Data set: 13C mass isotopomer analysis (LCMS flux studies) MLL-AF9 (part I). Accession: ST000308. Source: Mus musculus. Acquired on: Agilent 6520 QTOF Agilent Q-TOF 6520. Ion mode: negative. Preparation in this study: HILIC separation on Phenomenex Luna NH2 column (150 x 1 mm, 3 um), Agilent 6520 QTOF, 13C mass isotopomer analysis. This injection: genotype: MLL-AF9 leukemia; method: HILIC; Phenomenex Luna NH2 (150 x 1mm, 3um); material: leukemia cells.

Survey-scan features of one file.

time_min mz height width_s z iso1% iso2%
8.45 278.114 2.9e3 25 - - -
8.45 89.024 1.9e3 27 - - -
8.45 114.023 1.7e3 18 - - -
8.47 115.021 5.7e3 21 - - -
8.47 503.167 1.2e3 26 - - -
8.49 581.149 2.3e3 8 1 60 -
8.49 225.024 1.3e3 10 - - -
8.49 583.159 1.3e3 7 - - -
8.50 187.111 5.5e3 16 - - -
8.50 832.600 1.5e3 40 1 62 -
8.50 849.608 1.3e3 10 - - -
8.52 652.460 1.4e3 42 1 50 -
8.54 729.551 1.5e3 38 - - -
8.55 782.518 2.8e3 6 - - -
8.55 820.571 1.3e3 12 - - -
8.57 599.250 1.7e3 8 - - -
8.57 302.116 1.6e3 29 - - -
8.57 661.535 1.4e3 22 - - -
8.59 760.504 4.2e3 48 - - -
8.59 650.460 2.8e3 41 1 56 -
8.59 445.230 1.4e3 37 - - -
8.60 261.054 1.4e3 26 - - -
8.60 288.985 1.3e3 20 - - -
8.62 848.639 2.4e3 11 - - -
8.62 847.613 2.3e3 16 - - -
8.64 838.476 3.0e3 4 - - -
8.64 444.239 1.9e3 22 - - -
8.64 254.963 1.4e3 26 - - -
8.64 854.586 1.4e3 66 - - -
8.65 750.543 2.6e3 85 - - -
8.65 768.527 1.8e3 29 - - -
8.65 601.500 1.6e3 89 - - -
8.65 772.521 1.5e3 10 - - -
8.67 849.604 1.4e3 9 1 68 -
8.69 181.046 2.0e3 14 - - -
8.69 443.232 1.9e3 37 - - -
8.70 605.292 3.2e3 28 1 40 -
8.70 890.623 3.1e3 122 1 30 -
8.70 267.148 1.4e3 24 - - -
8.70 734.505 1.3e3 8 - - -
8.70 817.577 1.2e3 6 - - -
8.72 600.498 3.8e3 108 - - -
8.72 171.137 1.9e3 158 - - -
8.72 329.088 1.4e3 31 - - -
8.74 829.286 1.3e3 118 - - -
8.75 849.616 1.6e3 8 - - -
8.77 255.230 3.6e3 11 - - -
8.77 465.151 2.6e3 8 - - -
8.77 852.605 2.4e3 111 - - -
8.79 313.112 2.5e3 24 - - -
8.79 244.130 1.8e3 39 - - -
8.80 271.096 1.7e3 12 - - -
8.82 171.040 1.9e3 28 - - -
8.82 235.180 1.5e3 16 - - -
8.82 675.462 1.3e3 9 - - -
8.84 272.123 1.8e3 27 - - -
8.84 546.278 1.5e3 15 - - -
8.85 217.006 1.4e3 21 - - -
8.85 544.272 1.3e3 6 - - -
8.87 371.074 1.3e3 6 - - -
8.87 582.255 1.3e3 8 - - -
8.89 510.319 5.3e3 14 1 29 -
8.89 205.017 4.8e3 33 - - -
8.89 437.265 3.1e3 16 - - -
8.89 629.278 3.0e3 35 - - -
8.89 523.110 1.4e3 35 - - -
8.89 242.079 1.3e3 26 - - -
8.89 174.085 1.3e3 16 - - -
8.92 129.089 1.4e3 28 - - -
8.92 126.019 1.4e3 15 - - -
8.92 144.031 1.2e3 19 - - -
8.94 160.061 2.6e3 30 - - -
8.94 189.040 2.2e3 19 - - -
8.94 365.054 2.1e3 30 - - -
8.94 766.529 1.9e3 23 - - -
8.94 401.114 1.6e3 13 - - -
8.94 131.081 1.3e3 24 - - -
8.95 705.991 5.7e3 4 - - -
8.95 522.282 4.0e3 16 1 30 -
8.95 855.981 2.2e3 3 - - -
8.95 599.237 1.4e3 23 - - -
8.95 174.088 1.3e3 20 - - -
8.95 445.222 1.3e3 18 - - -
8.97 465.144 2.8e3 22 - - -
8.97 713.187 1.7e3 60 - - -
8.97 544.267 1.7e3 11 1 44 -
8.97 172.060 1.6e3 19 - - -
8.97 769.527 1.2e3 54 - - -
8.99 172.096 2.3e3 17 - - -
8.99 655.341 2.1e3 40 - - -
8.99 218.989 2.0e3 9 - - -
8.99 736.548 1.5e3 45 - - -
8.99 289.058 1.5e3 31 - - -
9.00 401.111 1.9e3 14 - - -
9.00 715.518 1.5e3 25 - - -
9.00 199.071 1.4e3 8 - - -
9.02 235.181 1.2e3 11 - - -
9.02 844.614 1.2e3 11 - - -
9.04 538.313 1.9e3 15 1 37 -
9.04 400.124 1.5e3 14 - - -
9.04 401.050 1.5e3 67 - - -
9.05 130.050 1.5e3 48 - - -
9.07 157.025 2.1e3 26 - - -
9.09 343.160 2.5e3 34 - - -
9.10 711.320 4.1e3 39 - - -
9.10 364.150 2.9e3 24 - - -
9.10 217.003 2.1e3 27 - - -
9.10 849.614 1.9e3 14 - - -
9.10 808.571 1.7e3 107 - - -
9.10 197.807 1.6e3 79 - - -
9.10 261.055 1.6e3 14 - - -
9.10 762.543 1.5e3 20 - - -
9.10 126.018 1.3e3 22 - - -
9.12 520.267 4.3e3 14 1 37 -
9.12 400.128 2.0e3 13 - - -
9.14 739.514 5.6e3 172 - - -
9.14 212.022 4.4e3 30 - - -
9.14 679.471 1.4e3 7 - - -
9.15 203.102 4.8e3 33 - - -
9.15 660.539 1.5e3 92 - - -
9.15 423.090 1.5e3 42 - - -
9.17 465.152 2.9e3 14 - - -
9.17 271.099 1.8e3 91 - - -
9.17 718.484 1.5e3 28 1 68 -
9.17 737.539 1.3e3 87 - - -
9.19 728.551 3.9e3 168 1 52 -
9.19 822.576 1.7e3 11 - - -
9.19 220.108 1.4e3 20 - - -
9.19 300.041 1.3e3 20 - - -
9.20 309.110 2.0e3 8 - - -
9.20 88.040 1.4e3 34 - - -
9.20 689.496 1.4e3 40 - - -
9.22 846.642 2.5e3 101 - - -
9.22 782.555 2.4e3 96 - - -
9.22 701.511 1.7e3 29 - - -
9.22 159.076 1.4e3 28 - - -
9.22 844.615 1.4e3 48 - - -
9.24 321.082 2.4e3 21 - - -
9.24 712.323 2.1e3 36 - - -
9.24 526.312 2.1e3 17 - - -
9.24 671.464 1.6e3 24 1 41 -
9.24 304.064 1.4e3 50 - - -
9.25 482.286 2.3e3 15 - - -
9.25 661.531 1.6e3 35 - - -
9.27 496.267 5.9e3 14 1 31 -
9.27 772.522 3.5e3 105 - - -
9.27 620.451 1.5e3 27 - - -
9.27 702.524 1.3e3 88 - - -
9.29 251.102 2.4e3 35 - - -
9.29 599.231 1.5e3 55 - - -
9.29 129.088 1.5e3 16 - - -
9.30 677.468 1.9e3 24 - - -
9.30 400.053 1.9e3 35 - - -
9.30 329.091 1.5e3 12 - - -
9.32 847.625 3.5e3 44 - - -
9.34 217.007 2.2e3 16 - - -
9.34 545.201 2.2e3 37 1 42 -
9.35 230.113 2.5e3 38 - - -
9.35 414.199 1.9e3 44 - - -
9.35 248.043 1.2e3 60 - - -
9.37 283.263 2.5e3 19 - - -
9.37 152.996 1.6e3 30 - - -
9.37 217.081 1.6e3 12 - - -
9.37 330.078 1.5e3 10 - - -
9.39 509.224 4.6e3 33 - - -
9.39 254.079 3.7e3 36 - - -
9.39 807.567 3.0e3 107 - - -
9.39 347.090 1.6e3 24 - - -
9.39 256.073 1.3e3 12 - - -
9.42 321.078 2.3e3 13 - - -
9.42 874.372 2.0e3 46 - - -
9.44 778.914 1.4e3 37 - - -
9.45 285.096 2.5e3 49 - - -
9.45 309.112 2.4e3 36 - - -
9.45 248.040 1.7e3 14 - - -
9.45 713.186 1.6e3 70 - - -
9.45 289.060 1.4e3 16 - - -
9.45 876.373 1.3e3 41 - - -
9.47 178.050 5.0e3 27 - - -
9.47 327.031 3.9e3 190 - - -
9.47 773.527 2.0e3 105 - - -
9.49 191.001 2.2e3 21 - - -
9.49 134.060 1.8e3 30 - - -
9.49 176.050 1.6e3 35 - - -
9.49 818.561 1.5e3 12 - - -
9.49 180.057 1.3e3 13 - - -
9.50 70.030 4.1e3 23 - - -
9.50 399.052 3.6e3 124 - - -
9.50 401.048 1.7e3 90 - - -
9.52 95.024 5.4e3 20 - - -
9.52 869.410 2.2e3 49 - - -
9.52 745.525 2.1e3 47 - - -
9.52 244.127 1.3e3 5 - - -
9.55 176.053 1.6e3 49 - - -
9.55 868.562 1.3e3 18 - - -
9.57 445.222 1.6e3 54 - - -
9.57 195.809 1.3e3 74 - - -
9.59 765.544 3.3e3 153 - - -
9.59 206.048 1.4e3 39 - - -
9.59 339.031 1.4e3 31 - - -
